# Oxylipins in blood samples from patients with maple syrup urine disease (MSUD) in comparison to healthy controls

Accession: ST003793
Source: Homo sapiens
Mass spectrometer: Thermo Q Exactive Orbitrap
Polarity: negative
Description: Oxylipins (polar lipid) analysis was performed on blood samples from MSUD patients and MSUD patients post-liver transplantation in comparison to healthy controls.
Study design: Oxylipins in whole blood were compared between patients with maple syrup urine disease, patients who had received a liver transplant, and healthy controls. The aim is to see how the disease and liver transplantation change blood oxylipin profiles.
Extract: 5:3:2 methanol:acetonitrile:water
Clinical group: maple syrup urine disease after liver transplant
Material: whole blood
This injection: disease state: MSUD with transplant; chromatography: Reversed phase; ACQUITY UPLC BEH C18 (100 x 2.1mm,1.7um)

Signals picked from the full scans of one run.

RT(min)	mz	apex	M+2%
0.68	484.557	6.0e5	-
0.68	482.560	5.5e5	-
0.68	480.562	5.2e5	-
0.68	322.715	5.0e5	-
0.68	688.384	4.7e5	-
0.68	246.785	4.7e5	-
0.68	544.513	4.4e5	-
0.69	314.726	3.4e6	-
0.69	298.752	2.6e6	-
0.69	168.857	1.9e6	-
0.69	320.718	1.8e6	-
0.69	392.653	1.7e6	-
0.69	182.045	1.7e6	-
0.69	390.656	1.7e6	-
0.69	226.816	1.6e6	-
0.69	284.775	1.6e6	-
0.69	130.061	1.5e6	-
0.69	277.074	1.5e6	-
0.69	450.612	1.2e6	-
0.69	524.544	1.2e6	-
0.69	464.588	1.2e6	-
0.69	152.883	1.2e6	-
0.69	526.541	9.0e5	-
0.69	166.050	8.9e5	-
0.69	598.477	8.9e5	-
0.69	228.813	8.3e5	-
0.69	452.609	8.1e5	-
0.69	658.433	7.7e5	-
0.69	656.436	7.6e5	-
0.69	378.676	7.1e5	-
0.69	372.685	7.1e5	-
0.69	267.073	7.0e5	-
0.69	432.640	7.0e5	-
0.69	358.708	6.5e5	-
0.69	506.573	5.9e5	-
0.69	690.381	5.8e5	-
0.69	262.759	5.4e5	-
0.69	660.430	5.4e5	-
0.69	410.624	5.4e5	-
0.69	528.539	4.8e5	-
0.69	436.635	4.8e5	-
0.69	642.458	4.7e5	-
0.69	187.041	1.8e6	-
0.69	376.679	1.5e6	-
0.69	448.614	1.3e6	-
0.69	150.886	1.2e6	-
0.69	224.819	1.2e6	-
0.69	367.105	9.9e5	-
0.69	468.583	8.5e5	-
0.69	522.547	8.5e5	-
0.69	538.521	8.3e5	-
0.69	434.638	7.7e5	-
0.69	508.570	7.1e5	-
0.69	582.502	6.8e5	-
0.69	401.991	6.7e5	-
0.69	510.567	5.8e5	-
0.69	596.480	5.7e5	-
0.69	676.404	5.6e5	-
0.69	417.965	5.4e5	-
0.69	640.461	5.1e5	-
0.69	199.936	4.9e5	-
0.69	186.045	4.9e5	-
0.69	204.004	4.9e5	-
0.69	360.705	4.8e5	-
0.69	183.962	4.7e5	-
0.69	580.505	4.6e5	-
0.69	654.438	4.5e5	-
0.70	145.061	6.3e6	-
0.70	256.059	4.9e6	32
0.70	131.045	1.7e6	-
0.70	328.059	1.1e6	-
0.70	218.103	8.9e5	-
0.70	217.047	6.1e5	-
0.70	288.966	5.5e5	-
0.70	117.018	5.0e5	-
0.71	215.032	9.4e7	33
0.71	124.006	1.4e7	4
0.71	133.013	1.0e7	-
0.71	128.034	6.4e6	-
0.71	135.030	3.3e6	-
0.71	199.037	2.5e6	32
0.71	275.054	1.6e6	36
0.71	115.002	1.3e6	-
0.71	147.029	1.3e6	-
0.71	181.965	1.1e6	-
0.71	197.939	1.1e6	-
0.71	202.997	1.1e6	-
0.71	131.081	6.2e5	-
0.71	168.017	4.6e5	-
0.71	167.020	3.4e7	1
0.71	306.077	1.8e7	5
0.71	129.054	8.6e6	-
0.71	146.045	7.1e6	-
0.71	377.086	2.8e6	29
0.71	191.019	2.5e6	-
0.71	344.032	1.6e6	-
0.71	145.013	1.5e6	-
0.71	134.046	1.5e6	-
0.71	197.031	8.5e5	-
0.71	177.040	8.2e5	-
0.71	183.015	8.0e5	-
0.71	171.007	6.9e5	-
0.71	149.044	6.2e5	-
0.71	279.039	5.8e5	-
0.71	539.139	5.8e5	-
0.71	224.061	5.3e5	-
0.71	226.996	5.2e5	-
0.71	241.012	4.6e5	-
0.72	134.893	2.4e7	-
0.72	195.050	7.9e6	-
0.72	136.890	7.3e6	-
0.72	135.893	2.7e6	30
0.72	115.039	1.8e6	-
0.72	165.039	1.0e6	-
0.72	191.055	5.7e5	-
0.72	188.985	4.4e5	-
0.72	160.841	4.5e5	-
0.73	611.145	3.5e6	11
0.73	116.070	8.8e5	-
0.73	152.885	8.8e5	-
0.73	419.989	4.9e5	-
0.73	162.838	4.3e5	-
0.73	346.056	5.5e6	-
0.73	116.927	3.8e6	-
0.73	118.898	2.8e6	-
0.73	150.888	2.5e6	-
0.73	170.901	1.6e6	-
0.73	290.088	1.2e6	-
0.73	132.029	9.2e5	-
0.73	120.895	8.7e5	-
0.73	417.928	5.3e5	-
0.73	117.927	5.0e5	-
0.73	244.835	4.8e5	-
0.74	277.033	1.1e6	-
0.74	420.973	9.7e5	-
0.75	168.990	5.0e6	-
0.75	259.022	2.8e6	13
0.75	132.945	1.4e6	-
0.75	144.868	6.1e5	-
0.75	215.067	5.8e5	-
0.75	273.073	5.4e5	-
0.75	134.942	5.1e5	-
0.75	232.902	5.1e5	-
0.75	233.078	4.9e5	-
0.76	291.083	1.2e8	2
0.76	347.040	3.8e7	2
0.76	343.995	3.4e7	2
0.76	338.989	2.3e7	3
0.76	426.022	7.4e6	-
0.76	348.001	5.2e6	2
0.76	197.807	5.1e6	-
0.76	195.810	3.9e6	-
0.76	369.006	2.4e6	-
0.76	342.000	2.4e6	-
0.76	135.030	2.4e6	-
0.76	199.804	2.3e6	-
0.76	229.012	1.8e6	-
0.76	565.048	1.6e6	-
0.76	352.997	1.4e6	54
0.76	376.945	1.3e6	-
0.76	445.018	1.2e6	-
0.76	302.908	1.2e6	-
0.76	389.061	1.0e6	-
0.76	184.985	9.5e5	-
0.76	265.955	8.4e5	-
0.76	360.971	6.9e5	-
0.76	308.978	6.5e5	-
0.76	247.093	6.4e5	-
0.76	261.038	6.2e5	-
0.76	176.935	6.1e5	-
0.76	275.018	6.0e5	-
0.76	146.866	5.7e5	-
0.76	194.946	5.5e5	-
0.76	315.042	5.1e5	-
0.76	606.075	4.5e5	-
0.76	356.992	4.4e5	-
0.76	461.082	7.2e5	-
0.76	639.130	5.3e5	-
0.77	130.086	2.6e6	-
0.79	264.952	2.1e7	-
0.79	166.974	2.7e6	-
0.79	266.956	4.7e5	-
0.80	505.988	9.7e5	-
0.80	389.051	9.4e5	-
0.84	100.998	6.1e5	-
0.86	119.034	6.3e5	-
0.86	164.071	1.4e7	-
0.86	130.086	1.3e7	-
0.86	203.082	1.1e7	-
0.86	218.103	8.3e6	-
0.86	128.034	7.5e6	-
0.86	306.077	6.1e6	4
0.86	180.999	2.6e6	-
0.86	117.018	2.4e6	-
0.86	197.031	2.1e6	-
0.86	182.045	2.1e6	-
0.86	147.065	1.3e6	-
0.86	213.026	1.3e6	-
0.86	191.019	1.2e6	-
0.86	180.066	1.1e6	-
